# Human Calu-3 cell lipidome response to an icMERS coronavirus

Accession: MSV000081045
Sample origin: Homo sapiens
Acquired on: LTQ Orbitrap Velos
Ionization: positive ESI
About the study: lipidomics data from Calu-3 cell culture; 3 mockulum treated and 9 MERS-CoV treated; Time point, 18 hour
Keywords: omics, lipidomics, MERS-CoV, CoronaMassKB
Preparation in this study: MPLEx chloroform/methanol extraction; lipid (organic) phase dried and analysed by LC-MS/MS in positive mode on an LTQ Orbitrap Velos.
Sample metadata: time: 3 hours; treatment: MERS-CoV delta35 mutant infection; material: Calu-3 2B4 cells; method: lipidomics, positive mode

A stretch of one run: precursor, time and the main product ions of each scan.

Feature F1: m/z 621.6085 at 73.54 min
{"mz_array": [151.1040,155.1105,169.1004,183.1627,197.1690,211.2136,239.1312,282.3172,309.3390,319.3629,320.3590,337.4021,338.3661,345.3869,346.3779,347.4170,363.4256,364.4012,365.3729,373.4433,374.4611,603.7315], "intensity_array": [19,16,22,15,11,15,13,15,18,18,20,13,17,32,58,20,57,100,37,13,25,16]}

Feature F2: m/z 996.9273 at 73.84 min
{"mz_array": [473.5193,627.6597,628.5962,647.7279,649.8646,650.7971,651.7850,653.7850,697.7485,712.7768,713.8109,715.2311,723.8759,739.7511,745.7239,911.8953,937.1318,938.9935,955.2705,978.0244,979.2659,980.0273], "intensity_array": [4,6,7,45,13,21,18,8,7,5,5,4,25,5,11,9,11,5,4,4,23,100]}

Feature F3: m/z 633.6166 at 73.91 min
{"mz_array": [135.0088,141.1367,149.0508,151.1888,155.1625,183.1461,247.2582,249.2336,253.2777,265.3306,295.3272,297.1828,321.3776,323.3180,359.4032,363.4091,377.4481,391.4540,559.5925,573.5559,615.6581,616.4969], "intensity_array": [9,13,8,9,13,13,10,12,13,17,14,12,22,8,29,8,69,24,16,19,100,40]}

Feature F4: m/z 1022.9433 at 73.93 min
{"mz_array": [611.7610,639.7628,651.6749,655.7657,667.8212,673.9037,675.7578,676.7872,677.8322,721.7573,723.6642,735.7738,737.6796,749.8778,763.9412,963.0768,1005.4191,1006.0984,1007.4100], "intensity_array": [7,6,2,3,4,4,64,5,3,11,8,2,3,4,3,2,15,100,2]}

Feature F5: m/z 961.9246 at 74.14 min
{"mz_array": [576.5663,577.5558,578.5908,591.6213,604.6458,605.7357,606.5615,633.7258,634.7134,648.7458,659.6855,660.6428,661.7592,662.7502,674.0135,674.7055,687.7887,688.7686,690.6766,926.0366,943.5734,944.9273], "intensity_array": [13,25,35,6,11,14,15,6,17,9,14,14,34,95,18,28,27,61,6,5,9,100]}

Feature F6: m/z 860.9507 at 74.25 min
{"mz_array": [124.9997,184.0730,185.0764,186.0773,860.9539], "intensity_array": [2,100,17,6,16]}

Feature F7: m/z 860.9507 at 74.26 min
{"mz_array": [183.9873,211.1685,225.1937,370.4287,441.4153,561.7081,563.6313,575.7407,589.6501,603.6329,604.8077,742.0399,798.0399,800.7303,801.7112,817.5358,825.9583,828.7972,841.9142,843.0976,843.9879,851.9974], "intensity_array": [18,3,3,3,2,3,5,3,3,3,2,3,2,4,3,2,2,2,2,36,100,2]}

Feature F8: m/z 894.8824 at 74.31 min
{"mz_array": [105.1224,121.9182,144.8124,157.1314,158.1751,184.0727,236.8928,250.1472,326.7085,391.9102,392.2223,392.2376,642.0156,659.4401,690.6423], "intensity_array": [24,27,31,24,24,100,23,23,23,24,22,22,25,46,34]}

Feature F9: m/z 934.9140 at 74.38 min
{"mz_array": [95.0847,184.0729,197.7857,201.1280,213.8635,228.9713,248.2570,331.7654,331.8806,465.4452,498.2321,574.0244,577.5053,586.2246,593.4678,634.5891,635.9858,636.6036,662.6165,676.2164,699.8481,802.2545], "intensity_array": [19,100,16,29,14,13,17,16,13,14,18,20,19,18,17,26,17,34,34,21,16,15]}

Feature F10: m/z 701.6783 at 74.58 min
{"mz_array": [149.1029,191.1410,205.1518,219.1985,233.2347,247.2787,275.3336,289.2566,293.2997,303.3571,307.3131,317.3651,323.3803,331.3847,351.3772,363.4216,373.3798,391.4003,419.4431,643.6593,683.7614,684.8366], "intensity_array": [7,7,8,10,8,7,7,16,8,5,12,7,10,6,6,8,45,100,97,6,23,7]}

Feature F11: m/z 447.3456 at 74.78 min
{"mz_array": [85.0386,99.0217,141.0475,148.9414,289.0807,307.1700,429.3306], "intensity_array": [21,18,77,6,100,31,3]}

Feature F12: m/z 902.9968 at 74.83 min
{"mz_array": [577.6439,590.8360,591.7698,601.7541,603.6406,646.8513,647.8439,666.9465,843.8748,885.1224,886.0735,886.7195], "intensity_array": [5,49,22,5,56,25,13,5,6,88,100,5]}

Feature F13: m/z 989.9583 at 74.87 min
{"mz_array": [577.6666,578.7815,603.7255,604.7295,605.7367,606.7533,617.8617,632.6292,634.8615,662.8727,687.7745,688.7919,689.8756,690.8022,692.9526,716.8929,718.7218,734.8551,829.7726,972.3000,973.0602,981.3576], "intensity_array": [6,19,14,10,18,28,6,8,7,10,12,30,25,100,6,24,10,8,7,10,39,7]}

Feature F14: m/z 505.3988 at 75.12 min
{"mz_array": [123.0816,219.1449,221.1898,320.0674,401.3740,409.3682,417.2085,428.3503,429.3916,433.4789,445.3161,447.4350,455.5576,459.4855,461.3712,463.5265,469.3385,470.4695,487.4280,488.4918,495.8945,497.2114], "intensity_array": [4,5,4,3,4,4,8,4,5,4,22,9,5,9,7,5,21,3,100,25,5,21]}

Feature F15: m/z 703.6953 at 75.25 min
{"mz_array": [95.0851,97.1009,109.1009,111.1164,123.1168,124.9999,135.1170,184.0731,339.2888,340.2925,365.2658,703.6929], "intensity_array": [4,10,4,5,2,2,2,100,11,11,2,5]}

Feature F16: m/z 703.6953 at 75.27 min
{"mz_array": [184.0808,266.2886,267.3051,307.3694,339.2426,340.3714,351.3871,364.2870,365.2643,391.4222,393.4212,401.4498,437.4431,463.2462,606.6288,642.9216,643.7609,657.7227,667.9048,685.7548,686.5613,687.5350], "intensity_array": [83,6,6,9,31,40,6,100,74,15,9,10,6,6,6,9,11,8,8,86,17,9]}

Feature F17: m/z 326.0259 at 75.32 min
{"mz_array": [100.1076,123.0896,137.0894,142.0637,166.1902,178.1938,181.1773,182.9931,208.1307,213.1404,220.2083,250.2688,252.1732,253.2386,266.0690,267.0844,268.3367,280.1342,284.3165,291.2584,308.2620,309.2190], "intensity_array": [5,7,4,4,8,5,7,13,9,6,4,4,4,5,40,31,7,6,13,7,100,29]}

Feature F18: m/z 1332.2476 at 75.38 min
{"mz_array": [337.2966,365.3694,381.4380,410.4871,463.5319,470.5189,518.6605,593.7014,681.7302,830.8679,886.9816,890.0225,955.5853,1054.0233,1129.8491,1170.0211,1189.1046,1243.1295,1272.9734,1292.3992,1312.9679,1315.2057], "intensity_array": [7,6,7,7,9,7,13,6,7,8,15,6,11,7,7,8,7,5,9,6,9,100]}

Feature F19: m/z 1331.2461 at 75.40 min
{"mz_array": [327.3643,531.4814,585.4492,613.6649,693.7301,773.7625,817.9910,899.1015,926.3001,960.2410,980.1084,995.8615,1064.2115,1076.1250,1157.9034,1232.3114,1241.3566,1270.7102,1286.8506,1312.3916,1313.8522,1314.4816], "intensity_array": [14,12,10,13,10,11,10,9,19,10,10,16,9,11,11,11,11,10,13,18,29,100]}

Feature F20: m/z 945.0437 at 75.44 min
{"mz_array": [239.2422,299.0978,323.2462,337.4009,605.8709,617.6877,641.8066,645.7813,671.7375,687.6005,782.7957,783.6386,797.6509,884.9254,886.2988,887.2513,908.9115,912.7384,922.7957,926.2037,927.2079,928.1321], "intensity_array": [3,3,3,3,4,3,3,3,5,5,15,4,2,3,3,4,3,3,3,8,34,100]}

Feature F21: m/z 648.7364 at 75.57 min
{"mz_array": [631.7472], "intensity_array": [100]}

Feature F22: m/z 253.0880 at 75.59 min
{"mz_array": [59.0564,99.0225,109.0588,122.8371,137.0296,138.1220,139.0583,151.0182,155.0711,163.0201,165.1440,168.9356,189.1352,193.0222,195.1177,196.1750,197.2220,207.2286,210.9478,217.2583,235.1569,236.1504], "intensity_array": [7,3,3,3,3,4,3,4,3,3,3,17,3,63,19,15,8,15,100,10,84,14]}

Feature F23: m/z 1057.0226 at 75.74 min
{"mz_array": [545.7507,548.6565,594.8338,760.8704,786.8627,816.1260,853.6038,859.9448,872.3660,915.7734,929.9738,934.4676,971.9128,973.5460,997.2432,998.8285,1012.9721,1020.8154,1038.3260,1039.1425,1040.1572,1040.8820], "intensity_array": [16,20,15,26,18,16,20,19,35,15,28,15,16,35,83,20,33,31,22,100,100,20]}

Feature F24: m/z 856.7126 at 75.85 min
{"mz_array": [183.9703,573.5769,592.5680,599.6339,601.6103,768.9512,796.7433,797.7751,798.8570,800.0215,820.9894,837.9435,838.8895,839.9686], "intensity_array": [100,4,3,3,2,2,9,15,4,2,2,5,15,7]}

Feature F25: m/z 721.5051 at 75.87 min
{"mz_array": [184.1122,185.1942,202.2301,239.2296,356.3981,357.3909,419.4562,464.2225,505.6902,537.7557,580.8470,595.1719,598.7164,632.7321,634.5125,643.7296,645.5901,661.7947,685.7627,702.9210,703.7397,704.6408], "intensity_array": [100,10,7,6,75,66,6,6,6,7,7,6,7,9,6,7,6,28,7,30,65,20]}

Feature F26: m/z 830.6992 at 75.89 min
{"mz_array": [184.0363,385.3645,428.3441,574.6664,594.7736,619.2863,647.7881,668.6140,689.8024,721.8547,770.7758,771.7077,777.0084,812.7798,813.7678], "intensity_array": [100,3,3,8,4,2,5,3,11,2,4,12,2,13,5]}

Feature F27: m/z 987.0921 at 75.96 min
{"mz_array": [281.2345,574.5994,577.7531,601.5512,603.7062,605.7330,632.9662,635.9207,643.9398,687.9095,712.7858,730.7802,902.8126,906.1108,912.9677,928.8085,944.8740,949.8414,951.9380,967.3708,969.1760,970.2354], "intensity_array": [11,9,18,9,35,8,7,9,7,41,9,8,12,7,8,7,10,9,17,13,100,46]}

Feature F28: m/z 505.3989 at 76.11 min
{"mz_array": [189.1827,323.2682,331.3447,341.2076,365.3561,391.4190,411.4824,420.2553,429.3731,444.4840,445.4054,446.7054,449.4596,450.7757,459.4135,463.3885,487.5178,488.4439,489.5176,491.4293,496.7160,497.4244], "intensity_array": [4,6,4,9,3,5,4,5,6,3,21,13,6,4,11,6,100,20,9,4,9,12]}

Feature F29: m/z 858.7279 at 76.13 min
{"mz_array": [183.9802,437.4896,594.5742,601.6828,622.8821,675.6636,798.8120,799.8595,840.9680,841.8574], "intensity_array": [100,2,3,2,2,2,3,3,9,5]}

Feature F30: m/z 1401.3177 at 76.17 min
{"mz_array": [614.6949,737.0312,880.8912,882.0282,925.2023,940.0459,978.2622,1073.0026,1106.8074,1108.9147,1146.9561,1260.2493,1261.0498,1327.3186,1340.9332,1341.5657,1342.5497,1344.2571,1357.3795,1358.8329,1383.6359,1384.5560], "intensity_array": [26,17,26,25,21,17,38,42,18,19,14,35,17,28,100,41,69,36,27,19,51,44]}

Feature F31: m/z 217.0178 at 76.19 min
{"mz_array": [59.0717,115.1240,125.1025,129.0405,141.0341,155.0563,157.0634,157.8907,173.0644,175.1032,185.1411,187.1800,199.0927], "intensity_array": [10,13,2,5,4,20,87,14,100,25,5,8,77]}

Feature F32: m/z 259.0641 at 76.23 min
{"mz_array": [139.1020,145.0137,149.0897,156.8694,162.1667,163.0430,177.0879,189.1880,199.1932,217.1724,218.2363,223.2381,224.1377,241.2352,242.1653], "intensity_array": [10,13,9,5,8,5,6,10,55,60,13,10,28,100,45]}

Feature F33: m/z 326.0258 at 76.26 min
{"mz_array": [139.1295,183.0922,184.1107,191.1066,195.1917,210.2640,220.1427,238.2172,265.1709,266.1344,267.0178,268.1880,281.3148,282.2527,284.2713,289.3373,290.3065,294.1067,298.1469,307.3536,308.2819,309.2929], "intensity_array": [6,7,6,5,6,8,6,7,5,68,10,9,9,6,11,5,9,5,7,15,100,25]}

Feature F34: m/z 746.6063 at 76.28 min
{"mz_array": [184.0184,547.5765,604.6604,605.6638,623.6484,703.6106,704.8151,728.8502,729.7336], "intensity_array": [100,2,2,84,2,26,5,8,5]}

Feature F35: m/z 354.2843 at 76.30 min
{"mz_array": [102.9855,119.0849,175.0826,267.1380,294.2127,296.1678,335.3217,336.3241,337.3212], "intensity_array": [100,2,66,2,2,2,2,20,36]}

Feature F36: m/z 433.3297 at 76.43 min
{"mz_array": [99.0304,126.9800,141.0819,149.0605,210.9731,275.1005,288.3298,289.1597,293.2445,307.2469,319.3486,321.0663,323.0308,327.0439,345.2511,351.2884,352.1968,373.2630,391.3605,397.3455,415.3990,416.3156], "intensity_array": [16,61,72,19,8,77,11,100,12,20,9,42,14,6,5,5,6,14,10,8,81,25]}

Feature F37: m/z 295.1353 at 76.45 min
{"mz_array": [109.0999,114.1255,123.0811,125.0967,135.0818,149.1320,167.1106,178.9736,180.9156,207.0986,221.1137,262.7286,277.1945,277.2650], "intensity_array": [77,39,65,44,48,57,39,61,82,71,58,40,100,50]}

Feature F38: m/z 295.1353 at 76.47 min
{"mz_array": [109.1074,113.0538,119.0051,123.1251,137.0779,149.1719,151.1688,165.1295,171.1110,177.2256,183.1912,193.1678,221.1855,235.1421,237.0978,238.2377,241.2381,249.3149,253.2604,267.2701,277.2151,278.3014], "intensity_array": [4,2,3,8,4,3,4,2,3,5,7,5,8,5,10,4,3,11,10,3,100,16]}

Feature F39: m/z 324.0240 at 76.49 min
{"mz_array": [123.0030,140.0838,147.1837,177.0748,200.0909,208.1440,210.1855,212.1883,225.2398,237.1346,261.2307,264.2230,265.0282,266.0268,278.1367,282.2722,288.3050,289.1928,294.2669,305.2731,306.2201,307.3026], "intensity_array": [5,4,5,7,5,12,4,11,4,11,4,32,16,7,10,11,15,10,4,26,100,32]}

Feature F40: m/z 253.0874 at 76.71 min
{"mz_array": [95.0852,108.9262,109.1008,116.9678,123.0803,126.9367,132.9625,138.1276,139.1119,150.9557,168.9839,178.1582,193.0025,193.1342,195.1012,196.1692,211.0304,235.1453,235.1669,235.1860,235.2183,236.2007], "intensity_array": [3,41,3,28,4,8,16,10,5,14,100,9,18,9,6,46,17,6,8,3,7,12]}

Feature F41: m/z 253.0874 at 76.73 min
{"mz_array": [59.0439,123.1282,127.0766,133.0918,137.0915,138.1446,139.0944,151.0657,153.0678,155.0582,168.9604,178.1763,181.1662,191.2125,192.9798,195.1685,196.2154,196.9358,207.2510,211.0088,235.1768,236.1382], "intensity_array": [9,5,2,4,3,10,3,4,4,3,14,3,3,3,71,34,11,2,15,100,95,20]}

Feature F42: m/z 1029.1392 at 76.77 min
{"mz_array": [251.1952,580.4848,714.6402,729.8317,732.8912,792.7711,813.6672,839.0405,843.6288,859.7250,882.8763,892.8849,906.0845,925.0399,928.0485,932.2128,941.8486,944.5958,969.8284,970.7236,1011.0880,1012.0964], "intensity_array": [12,11,13,11,13,11,16,16,11,13,15,16,16,15,11,12,32,19,24,27,74,100]}

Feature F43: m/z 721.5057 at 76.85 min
{"mz_array": [184.1240,185.1902,356.6818,520.7598,548.7483,550.6943,551.6690,580.7080,591.0871,591.7347,592.7441,593.6160,597.6799,632.9675,643.9180,661.6318,663.4241,685.7927,686.6534,703.0082,703.8143,704.6354], "intensity_array": [100,21,16,29,17,24,11,20,11,13,10,11,22,22,10,56,39,20,12,37,54,34]}

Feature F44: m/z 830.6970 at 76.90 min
{"mz_array": [184.0118,185.0365,562.7282,566.7065,574.0540,590.8355,631.8131,647.7952,668.8774,689.8598,745.5923,770.7102,771.6706,772.7717,812.0413,812.9230,813.8606,821.5024], "intensity_array": [100,2,4,2,8,4,2,4,3,9,2,5,8,2,3,13,3,2]}

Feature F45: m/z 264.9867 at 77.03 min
{"mz_array": [93.0696,95.0853,97.1010,109.1008,111.0798,111.1166,121.1010,123.1163,135.1169,149.1321,163.1476,221.9924,222.9767,223.9779,224.9787,241.9858,247.2419,247.9720,251.9814,264.9865], "intensity_array": [2,4,4,5,2,3,4,2,4,3,2,9,100,85,37,3,8,3,3,42]}

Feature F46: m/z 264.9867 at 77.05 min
{"mz_array": [95.0848,99.1066,123.1273,135.1295,149.1935,153.1064,155.1916,163.1308,169.1177,192.9902,195.1182,205.2044,206.2230,207.1074,209.2112,219.2502,221.9633,223.2221,229.1501,246.2529,247.2352,248.2458], "intensity_array": [5,3,6,9,10,4,2,3,2,3,2,12,7,8,2,11,2,5,2,3,100,9]}

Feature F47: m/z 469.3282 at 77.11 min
{"mz_array": [157.0806,170.8762,213.2368,269.2639,283.3032,329.2940,330.2643,331.2542,352.2811,381.3626,384.3777,385.2874,408.4193,409.3577,410.3894,411.3068,412.4157,423.3701,427.5110,451.3685,452.4822,460.4862], "intensity_array": [5,5,5,5,6,80,7,5,4,7,5,8,9,47,5,24,6,7,6,100,36,6]}

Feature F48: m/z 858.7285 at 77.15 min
{"mz_array": [184.0068,184.9846,594.6194,622.9271,675.8174,774.0209,798.7988,840.0886,840.9826,841.9680], "intensity_array": [100,3,4,3,4,2,3,2,7,4]}

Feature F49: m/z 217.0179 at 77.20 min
{"mz_array": [59.0902,87.0654,99.0684,104.9140,114.0457,124.9944,130.0358,136.9210,147.0165,155.0285,157.1822,171.0250,173.0570,176.1958,199.1165,200.1541], "intensity_array": [8,3,2,12,2,3,4,6,6,30,76,4,40,3,100,5]}

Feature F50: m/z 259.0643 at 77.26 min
{"mz_array": [96.8564,125.0062,135.0615,139.1476,156.9193,163.2135,167.2027,175.0182,177.1425,181.2104,186.1565,195.0886,197.1985,198.0353,199.0768,201.1321,203.1051,214.1626,217.0622,223.1057,241.1575,242.0280], "intensity_array": [22,20,30,9,40,21,11,47,22,17,17,27,47,22,32,44,46,11,100,11,59,38]}

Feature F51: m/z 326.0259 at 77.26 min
{"mz_array": [222.9940,223.9778,224.9788,233.0356,248.9723,266.0052,266.9892], "intensity_array": [3,3,32,2,2,40,100]}

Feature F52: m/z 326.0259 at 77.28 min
{"mz_array": [124.0700,135.0157,166.1599,224.1672,238.2455,249.2279,255.3130,261.2719,262.2727,265.1922,266.0499,267.0987,268.3190,280.2275,281.3123,282.1345,283.3011,284.2572,305.2638,308.3857,309.3481,318.2839], "intensity_array": [9,10,8,8,7,8,7,9,21,20,82,50,16,12,12,12,12,18,10,100,34,8]}

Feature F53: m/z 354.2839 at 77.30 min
{"mz_array": [103.0103,175.1228,193.2028,223.1339,267.0125,269.1535,294.2812,319.2898,336.2961,337.2534], "intensity_array": [100,59,2,3,4,2,5,6,34,38]}

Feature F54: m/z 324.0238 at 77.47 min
{"mz_array": [123.1145,125.0779,138.1264,164.0638,180.1322,193.0455,220.1180,225.1746,226.1729,229.1397,234.1852,235.2160,239.1232,260.2504,264.1465,265.1285,270.1506,282.2738,289.1768,306.3047,307.3084,308.2936], "intensity_array": [9,4,5,6,7,8,3,4,3,3,3,3,3,4,28,15,4,5,4,100,37,4]}

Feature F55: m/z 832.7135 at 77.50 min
{"mz_array": [183.9521,184.9592,281.0460,355.1409,356.1772,533.4713,561.6516,563.6567,594.2858,633.7567,647.7588,649.7005,691.5494,747.6530,772.7953,773.6788,774.9027,814.8328,815.8955], "intensity_array": [100,3,3,10,3,2,4,4,4,5,3,2,3,6,6,14,2,13,7]}

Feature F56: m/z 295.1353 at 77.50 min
{"mz_array": [95.0852,95.9684,97.9492,137.0970,137.1044,178.9731,179.0271,180.9163,207.0989,221.1175,235.1196,235.1256,237.1086,270.9301,277.1361,277.1964], "intensity_array": [36,31,30,37,33,100,64,58,62,38,27,27,34,30,48,77]}

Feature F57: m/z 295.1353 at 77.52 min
{"mz_array": [123.0467,137.1041,143.1860,149.1177,167.1893,179.1203,183.0766,193.1562,195.0228,199.0963,213.1393,221.0580,235.2789,237.1775,239.2043,249.2241,251.1704,253.2184,259.2959,267.3315,277.1838,278.2597], "intensity_array": [15,8,4,10,8,7,7,5,5,4,4,5,19,22,3,8,4,6,16,8,100,20]}

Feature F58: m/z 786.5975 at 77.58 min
{"mz_array": [184.0079,392.4125,531.6625,545.7953,624.7164,643.8771,645.4558,667.5019,673.5997,701.3154,711.7178,712.7768,725.9116,726.8085,727.6688,728.9708,741.4257,743.6429,744.7007,750.9666,768.7303,770.0067], "intensity_array": [100,5,3,4,3,5,3,4,4,2,3,3,3,8,6,12,5,3,4,3,12,4]}

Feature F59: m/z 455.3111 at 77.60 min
{"mz_array": [151.0553,171.0169,209.0658,251.1926,261.1718,277.2221,323.0961,325.3326,335.1499,339.1007,371.2391,381.2639,395.3385,396.7398,397.3971,399.2204,411.2703,419.1701,423.4806,437.3769,438.3559,446.8971], "intensity_array": [13,10,10,11,10,9,12,10,10,9,19,13,42,20,33,12,9,13,9,100,30,23]}

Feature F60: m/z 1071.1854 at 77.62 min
{"mz_array": [225.1619,547.5007,797.5211,811.7428,821.6749,825.8240,883.1190,884.8418,911.5193,975.2097,982.6170,985.9499,986.9395,999.6021,1011.0226,1012.0670,1026.8147,1035.0786,1052.7919,1053.6190,1054.2202,1055.0603], "intensity_array": [23,17,47,32,28,24,24,21,22,26,40,22,21,32,45,22,37,33,87,100,33,25]}

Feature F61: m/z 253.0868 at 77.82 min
{"mz_array": [95.0784,111.0741,123.1064,125.1469,151.1419,153.0516,169.0612,175.1276,179.1593,181.0467,183.1767,192.0714,193.0388,194.0801,195.0794,207.2132,208.9641,211.0654,217.2673,225.1672,235.2688], "intensity_array": [3,2,9,8,5,3,12,2,3,4,2,4,74,7,13,8,5,100,17,4,67]}

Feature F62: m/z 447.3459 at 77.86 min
{"mz_array": [83.0809,85.0178,99.0055,141.0421,148.9584,289.0683,307.1488,429.4316,431.2020], "intensity_array": [2,23,20,76,8,100,33,5,2]}

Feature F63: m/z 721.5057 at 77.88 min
{"mz_array": [184.0350,185.0157,465.2081,493.3281,561.6580,567.6229,594.7008,597.6613,604.7613,605.6619,633.1033,633.9521,639.6215,645.5555,647.6768,661.6547,663.4590,675.7021,686.7413,702.8122,703.6866,704.6769], "intensity_array": [100,22,17,24,20,28,65,44,37,16,29,21,50,26,31,75,21,28,17,49,81,53]}
